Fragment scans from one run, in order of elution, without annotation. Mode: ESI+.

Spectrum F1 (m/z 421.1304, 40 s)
80.9472;2 82.9443;1 259.0768;1 341.1161;27 363.0671;12 421.1285;100

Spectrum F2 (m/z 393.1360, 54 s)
130.0858;1 217.0667;2 231.0816;1 329.1078;1 333.1060;1 347.0858;1 347.1228;1 349.0972;1 349.1410;2 361.1082;23 375.0750;2 375.1173;5 375.1588;1 393.1313;100

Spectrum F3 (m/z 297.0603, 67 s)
122.0706;4 191.0756;6 217.0905;100 225.1334;5 226.1182;3 235.1015;16 251.1020;6 253.1189;2 279.0964;11 279.1308;9

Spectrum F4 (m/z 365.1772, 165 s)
347.1290;1 347.1654;40 348.1709;4 365.1750;100

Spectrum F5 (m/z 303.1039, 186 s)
245.0984;5 303.1042;100

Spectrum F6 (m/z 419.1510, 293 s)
347.2018;100

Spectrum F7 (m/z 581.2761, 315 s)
114.0911;1 184.0731;1 434.3231;1 581.2682;100

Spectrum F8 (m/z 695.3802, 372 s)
89.0587;7 93.9422;4 101.0583;6 103.0380;5 129.0527;3 133.0845;3 145.1855;3 184.0708;3 204.8019;3 389.7883;3 488.1828;3 494.8165;4 679.4207;3 695.3809;100

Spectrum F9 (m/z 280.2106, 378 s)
191.1021;35 212.0256;36 236.0244;53 248.0362;56 248.0898;36 248.1276;57 252.1019;94 256.0233;49 257.1279;44 260.0251;91 262.0497;32 262.1791;89 264.0190;100 278.0350;51

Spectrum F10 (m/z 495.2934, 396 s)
123.0798;48 141.0903;47 183.0993;37 479.9942;100 480.9966;55

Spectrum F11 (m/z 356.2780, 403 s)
58.0649;76 140.1430;100

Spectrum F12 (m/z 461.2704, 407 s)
388.2385;1 389.2483;10 390.2525;1 461.2662;100

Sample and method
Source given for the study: environmental samples
Mass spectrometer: LTQ Orbitrap Elite
Material: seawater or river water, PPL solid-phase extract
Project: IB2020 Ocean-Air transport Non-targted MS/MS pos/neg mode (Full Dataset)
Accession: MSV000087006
